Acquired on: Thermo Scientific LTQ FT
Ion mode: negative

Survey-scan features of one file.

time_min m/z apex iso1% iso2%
43.47 483.223 7.9e3 27 -
43.47 1137.654 1.6e3 - -
43.51 967.510 4.6e3 - -
43.51 834.364 2.2e3 - -
43.62 833.361 4.3e3 - -
43.62 1042.646 2.3e3 - -
43.62 221.963 1.9e3 - -
43.62 866.300 1.3e3 - -
43.62 715.221 1.2e3 - -
43.62 366.112 1.2e3 - -
43.66 1473.957 7.2e3 136 -
43.66 395.111 2.3e3 - -
43.69 417.094 2.5e3 - -
43.69 444.091 1.9e3 - -
43.69 1462.274 1.8e3 - -
43.69 424.921 8.4e2 - -
43.73 1023.538 2.5e3 - -
43.73 1149.703 1.2e3 - -
43.77 727.384 6.5e3 - -
43.77 1005.284 7.9e2 - -
43.81 727.319 1.0e3 - -
43.93 933.285 7.6e2 - -
43.97 675.324 5.3e3 35 -
43.97 615.266 3.4e3 36 -
43.97 314.950 1.2e3 - -
43.97 677.152 8.3e2 - -
44.01 795.369 1.5e3 - -
44.05 207.060 6.2e3 - -
44.10 719.350 5.4e3 31 -
44.10 164.951 9.8e2 - -
44.14 571.240 1.6e3 - -
44.14 1011.303 1.2e3 - -
44.14 532.895 7.6e2 - -
44.18 572.065 1.0e3 - -
44.23 310.931 1.1e3 - -
44.23 631.297 8.3e2 - -
44.23 1138.666 7.3e2 - -
44.26 701.302 1.2e3 - -
44.31 529.265 3.2e3 - -
44.31 1456.954 1.4e3 - -
44.31 761.325 8.7e2 - -
44.35 1322.652 1.1e3 51 -
44.39 703.262 3.3e3 38 -
44.39 1179.611 1.0e3 - -
44.39 1265.985 9.7e2 - -
44.39 1053.292 8.4e2 - -
44.43 350.917 2.5e3 - -
44.47 219.965 2.6e3 - -
44.47 180.973 1.2e3 - -
44.47 688.582 7.8e2 - -
44.51 495.260 5.4e3 24 -
44.51 607.238 3.1e3 - -
44.51 552.065 1.2e3 - -
44.51 909.249 8.0e2 - -
44.55 174.956 1.4e3 - -
44.60 1455.617 7.2e3 26 -
44.60 1455.951 6.2e3 - -
44.60 1470.953 1.2e3 - -
44.60 1470.282 1.1e3 - -
44.60 426.134 1.0e3 - -
44.60 729.390 8.2e2 - -
44.60 1462.277 8.1e2 140 -
44.68 316.948 1.0e3 - -
44.68 208.063 8.4e2 - -
44.73 769.291 1.7e3 - -
44.73 655.299 1.5e3 - -
44.73 875.280 1.1e3 - -
44.73 479.064 7.8e2 - -
44.77 673.252 1.4e3 - -
44.86 1181.608 9.3e2 - -
44.94 637.249 8.7e3 29 -
44.94 705.236 1.6e3 - -
44.94 699.220 1.3e3 - -
44.94 593.258 9.9e2 - -
44.94 857.219 8.9e2 - -
44.98 1009.452 2.3e3 51 -
44.98 719.195 1.7e3 - -
45.02 719.351 3.6e3 38 -
45.02 290.944 1.7e3 - -
45.02 911.247 9.7e2 - -
45.07 485.240 1.9e3 - -
45.07 1136.664 1.6e3 - -
45.15 264.968 4.0e3 - -
45.15 761.325 2.2e3 - -
45.15 350.098 1.8e3 - -
45.15 474.214 1.7e3 - -
45.20 364.893 9.5e2 - -
45.20 208.063 7.7e2 - -
45.20 1117.282 7.3e2 - -
45.24 933.287 7.4e2 - -
45.29 571.240 5.5e3 28 -
45.29 659.293 1.3e3 - -
45.29 527.250 1.2e3 - -
45.29 302.151 7.5e2 - -
45.37 180.973 1.0e3 - -
45.42 718.335 5.3e3 75 -
45.42 162.954 4.3e3 - -
45.42 1391.673 2.3e3 58 -
45.42 1345.664 1.4e3 - -
45.42 623.240 1.1e3 - -
